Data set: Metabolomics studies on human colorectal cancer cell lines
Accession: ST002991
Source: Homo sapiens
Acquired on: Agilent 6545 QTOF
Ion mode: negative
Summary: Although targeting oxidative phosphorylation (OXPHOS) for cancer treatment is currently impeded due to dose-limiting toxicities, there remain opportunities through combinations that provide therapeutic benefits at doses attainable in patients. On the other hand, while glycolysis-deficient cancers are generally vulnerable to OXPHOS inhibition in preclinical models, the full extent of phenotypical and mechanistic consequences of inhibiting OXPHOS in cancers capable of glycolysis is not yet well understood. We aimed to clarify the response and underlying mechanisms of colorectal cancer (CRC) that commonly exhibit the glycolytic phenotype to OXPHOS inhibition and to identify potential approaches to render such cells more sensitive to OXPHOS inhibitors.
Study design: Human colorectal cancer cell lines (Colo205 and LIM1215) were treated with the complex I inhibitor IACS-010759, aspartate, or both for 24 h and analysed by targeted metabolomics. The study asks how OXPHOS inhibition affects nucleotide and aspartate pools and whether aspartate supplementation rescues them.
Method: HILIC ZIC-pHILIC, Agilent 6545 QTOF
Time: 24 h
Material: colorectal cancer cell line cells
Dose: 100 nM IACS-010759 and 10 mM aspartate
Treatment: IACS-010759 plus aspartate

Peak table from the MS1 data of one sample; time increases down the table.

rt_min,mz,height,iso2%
14.47,251.120,2.2e3,-
14.47,257.937,2.0e3,-
14.48,96.990,3.1e3,-
14.52,344.999,3.3e3,-
14.53,194.995,1.9e3,-
14.54,335.012,5.6e3,-
14.56,117.033,2.2e3,-
14.57,238.007,7.0e3,-
14.57,111.033,4.9e3,-
14.57,295.083,2.8e3,-
14.58,75.009,6.3e3,-
14.58,85.041,1.9e3,-
14.58,334.015,1.9e3,-
14.59,386.972,4.6e3,-
14.61,75.020,2.8e3,-
14.61,137.049,2.8e3,-
14.61,378.096,2.4e3,-
14.62,137.034,5.7e3,-
14.62,394.997,3.9e3,-
14.62,117.019,3.6e3,-
14.62,129.034,3.2e3,-
14.62,318.979,1.9e3,-
14.63,309.015,5.5e3,-
14.63,326.035,3.2e3,-
14.63,315.983,3.0e3,-
14.63,386.994,2.5e3,-
14.63,250.979,1.9e3,-
14.64,287.072,8.0e3,-
14.64,279.053,2.8e3,-
14.64,335.992,2.6e3,-
14.64,156.946,2.1e3,-
14.64,294.087,1.9e3,-
14.65,174.956,4.3e3,-
14.65,333.995,3.2e3,-
14.65,418.098,2.6e3,-
14.65,174.971,2.3e3,-
14.67,309.996,2.2e3,-
14.70,388.968,1.9e3,-
14.71,295.084,5.1e3,-
14.72,241.003,1.8e3,-
14.73,238.025,3.3e3,-
14.73,444.996,3.0e3,-
14.73,295.104,2.6e3,-
14.74,129.019,7.0e3,-
14.74,317.002,5.1e3,-
14.74,240.007,3.3e3,-
14.74,469.969,1.8e3,-
14.77,326.031,3.0e3,-
14.79,181.086,6.5e3,-
14.79,151.076,3.7e3,-
14.80,383.122,4.8e3,-
14.80,283.264,2.8e3,-
14.80,383.143,2.5e3,-
14.81,151.061,8.5e3,-
14.81,560.899,6.5e3,-
14.81,85.030,3.4e3,-
14.81,494.993,2.5e3,-
14.81,572.079,2.1e3,-
14.82,202.048,5.7e3,-
14.82,435.105,3.6e3,-
14.82,242.040,3.2e3,-
14.83,202.067,3.2e3,-
14.83,544.992,1.9e3,-
14.84,100.947,1.9e3,-
14.85,167.021,6.7e3,-
14.85,78.968,3.0e3,-
14.85,255.035,2.3e3,-
14.85,187.061,2.0e3,-
14.85,356.035,1.9e3,-
14.86,444.997,3.4e3,-
14.88,167.037,3.8e3,-
14.88,235.972,2.8e3,-
14.89,354.053,8.3e3,-
14.89,305.044,2.7e3,-
14.90,71.025,2.3e3,-
14.90,308.012,2.0e3,-
14.91,331.000,3.1e3,-
14.92,355.034,3.6e3,-
14.92,394.996,3.4e3,-
14.92,189.033,2.6e3,-
14.94,418.098,2.9e3,-
14.95,115.017,5.5e3,-
14.95,562.899,3.1e3,-
14.95,156.959,2.2e3,-
14.95,300.042,2.0e3,-
14.97,477.729,2.0e3,-
14.98,71.015,3.8e3,-
14.99,138.001,4.0e3,-
14.99,416.111,2.6e3,-
15.00,174.957,5.9e3,-
15.00,149.046,5.0e3,-
15.00,101.025,3.6e3,-
15.00,149.060,2.6e3,-
15.01,211.001,2.5e3,-
15.02,310.902,3.1e3,-
15.02,471.941,2.8e3,-
15.04,174.956,6.6e3,-
15.06,120.053,4.3e3,-
15.06,171.012,3.8e3,-
15.06,140.072,2.5e3,-
